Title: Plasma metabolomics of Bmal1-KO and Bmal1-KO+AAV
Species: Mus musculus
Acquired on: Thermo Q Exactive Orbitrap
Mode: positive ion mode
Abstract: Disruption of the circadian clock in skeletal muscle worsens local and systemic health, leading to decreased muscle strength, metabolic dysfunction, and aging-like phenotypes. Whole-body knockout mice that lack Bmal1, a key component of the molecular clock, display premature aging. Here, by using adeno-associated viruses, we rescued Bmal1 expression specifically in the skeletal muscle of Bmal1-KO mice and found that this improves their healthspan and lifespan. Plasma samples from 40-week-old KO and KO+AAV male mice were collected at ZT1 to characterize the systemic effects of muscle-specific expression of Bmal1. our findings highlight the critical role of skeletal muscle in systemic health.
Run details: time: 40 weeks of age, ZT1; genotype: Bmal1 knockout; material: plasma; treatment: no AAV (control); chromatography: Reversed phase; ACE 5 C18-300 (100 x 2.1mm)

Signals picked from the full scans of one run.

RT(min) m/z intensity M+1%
14.84 91.054 1.2e5 -
14.85 289.647 1.5e5 -
14.85 380.337 1.9e5 30
14.86 551.329 5.6e5 63
14.86 330.674 2.9e5 41
14.86 331.675 2.4e5 43
14.86 302.175 2.4e5 -
14.86 303.192 1.6e5 60
14.86 553.329 1.1e5 -
14.86 320.167 2.0e5 55
14.86 281.661 1.9e5 -
14.86 309.664 1.4e5 -
14.87 443.334 2.0e5 28
14.87 552.834 1.4e5 -
14.87 89.507 5.2e5 -
14.87 309.163 1.6e5 -
14.87 813.008 1.1e5 63
14.88 421.349 1.8e5 27
14.88 506.364 1.2e5 47
14.89 90.526 1.7e5 -
14.89 90.507 1.7e5 -
14.89 239.148 1.4e5 -
14.91 89.507 5.8e5 -
14.91 562.325 3.0e5 -
14.93 463.129 2.1e5 47
14.93 445.117 1.9e5 43
14.93 336.308 1.8e5 23
14.93 480.156 1.2e5 -
14.94 329.268 1.9e5 24
14.94 319.283 1.3e5 -
14.94 89.507 5.9e5 -
14.94 90.526 2.2e5 -
14.95 572.367 7.2e5 -
14.95 285.289 1.2e5 -
14.95 356.351 1.0e5 24
14.95 195.122 3.2e5 -
14.96 526.429 3.5e5 -
14.96 302.656 1.5e5 41
14.97 377.325 5.4e5 -
14.97 573.369 2.6e5 -
14.97 90.507 1.7e5 -
14.98 378.328 1.3e5 -
14.99 89.507 6.8e5 -
15.00 399.307 1.2e5 -
15.00 109.023 5.1e5 -
15.00 154.990 3.7e5 -
15.00 90.507 1.9e5 -
15.02 89.507 7.1e5 -
15.03 275.257 2.2e5 19
15.04 333.299 3.9e5 22
15.04 285.289 1.8e5 20
15.04 269.246 1.0e5 -
15.04 151.096 8.5e5 7
15.07 89.507 7.3e5 -
15.08 97.515 2.0e5 -
15.10 89.507 7.0e5 -
15.10 110.522 6.9e5 -
15.10 90.507 1.9e5 -
15.10 99.014 1.9e5 -
15.10 146.980 1.7e5 -
15.11 377.234 1.1e5 24
15.12 89.507 7.0e5 -
15.12 403.283 1.2e5 27
15.12 241.215 1.9e5 -
15.13 156.042 1.3e5 -
15.13 172.133 1.1e5 -
15.14 757.555 1.3e5 -
15.14 379.283 1.4e5 25
15.15 287.221 1.5e5 18
15.15 403.231 1.9e5 21
15.15 129.127 1.3e5 -
15.15 417.335 1.1e5 30
15.16 111.117 7.3e5 9
15.16 113.964 2.0e5 -
15.16 304.247 1.8e5 21
15.16 89.060 1.1e5 -
15.16 107.070 3.5e5 5
15.17 306.299 1.6e5 23
15.17 89.507 6.2e5 -
15.17 311.255 1.5e5 21
15.18 141.958 2.8e5 -
15.18 90.507 1.9e5 -
15.18 289.273 2.0e5 -
15.20 836.606 1.6e5 -
15.20 576.401 1.6e5 -
15.20 90.507 1.8e5 -
15.21 89.507 6.7e5 -
15.22 740.520 1.1e5 -
15.23 225.618 6.3e5 25
15.23 245.226 4.8e5 18
15.23 246.131 1.6e5 34
15.23 226.618 1.6e5 23
15.23 382.243 1.2e5 54
15.23 217.632 1.2e5 -
15.23 349.200 1.1e5 -
15.23 281.246 1.1e5 -
15.23 135.116 1.0e5 -
15.23 247.131 1.1e5 25
15.24 205.105 4.1e5 -
15.24 123.117 1.1e5 -
15.25 205.606 1.1e5 -
15.25 345.335 1.9e5 26
15.25 300.289 1.6e5 23
15.25 540.445 1.6e5 35
15.25 379.283 1.2e5 27
15.26 144.982 3.8e5 -
15.26 89.507 6.5e5 -
15.27 90.507 1.7e5 -
15.27 510.390 2.5e5 -
15.28 89.507 6.7e5 -
15.28 280.263 2.7e5 19
15.32 90.507 1.7e5 -
15.33 496.419 3.1e5 29
15.34 90.507 1.7e5 -
15.39 205.105 3.6e5 23
15.39 377.265 1.7e5 21
15.39 372.309 1.4e5 21
15.40 245.226 2.6e5 17
15.40 246.131 1.4e5 34
15.40 337.272 7.5e5 24
15.40 225.618 5.0e5 25
15.40 226.618 1.3e5 20
15.42 452.393 6.5e5 26
15.42 650.437 2.1e5 -
15.42 326.304 1.2e5 21
15.42 303.231 4.1e5 24
15.44 443.372 1.2e5 36
15.46 89.507 6.2e5 -
15.46 90.507 1.9e5 -
15.47 228.231 1.6e5 -
15.48 352.320 3.8e5 -
15.48 374.302 1.1e5 27
15.50 560.367 2.1e5 35
15.50 408.367 9.1e5 26
15.50 391.340 2.4e5 27
15.55 89.507 5.5e5 -
15.56 333.150 3.1e5 20
15.59 90.507 1.8e5 -
15.59 251.046 2.2e5 15
15.60 364.341 7.2e5 25
15.60 151.096 5.2e5 7
15.60 347.314 2.0e5 23
15.61 702.561 1.3e5 -
15.62 90.507 2.1e5 -
15.66 89.507 5.4e5 -
15.66 701.557 3.1e5 -
15.66 393.296 2.1e5 26
15.66 388.341 2.0e5 26
15.66 391.340 1.5e5 -
15.68 89.507 4.9e5 -
15.71 400.341 7.5e5 25
15.71 90.507 1.7e5 -
15.72 342.277 2.1e5 30
15.73 98.014 1.8e5 -
15.73 99.512 3.8e5 -
15.73 100.510 1.5e5 -
15.74 89.507 5.1e5 -
15.74 107.070 2.5e5 -
15.75 90.507 2.0e5 -
15.76 347.314 1.3e5 25
15.77 554.174 3.3e5 52
15.77 371.100 2.1e5 33
15.78 198.148 1.2e5 -
15.78 200.164 2.1e5 13
15.82 373.210 2.0e5 -
15.83 383.165 2.7e5 23
15.83 311.236 1.8e5 20
15.84 364.341 4.7e5 24
15.84 235.205 1.2e5 18
15.85 532.438 1.0e5 -
15.88 89.507 4.4e5 -
15.89 270.278 1.8e5 23
15.89 426.356 6.3e5 28
15.89 90.507 1.9e5 -
15.91 89.507 3.8e5 -
15.91 331.283 3.0e5 21
15.92 313.272 1.9e5 17
15.94 89.507 4.1e5 -
15.94 90.507 1.7e5 -
15.95 90.507 2.2e5 -
15.99 90.507 1.8e5 -
16.01 89.507 4.1e5 -
16.03 200.164 3.9e5 12
16.03 216.159 1.8e5 -
16.03 350.177 1.4e5 22
16.03 255.231 2.1e5 18
16.03 198.148 1.4e5 -
16.06 90.507 1.9e5 -
16.06 265.252 4.0e5 20
16.06 226.626 1.2e5 43
16.06 313.320 1.1e5 -
16.06 359.165 2.5e5 -
16.06 287.236 2.1e5 25
16.06 349.210 2.1e5 21
16.06 361.166 1.3e5 22
16.07 256.263 5.4e5 16
16.11 89.507 3.9e5 -
16.11 90.507 2.0e5 -
16.12 332.278 4.7e5 20
16.13 337.234 2.4e5 19
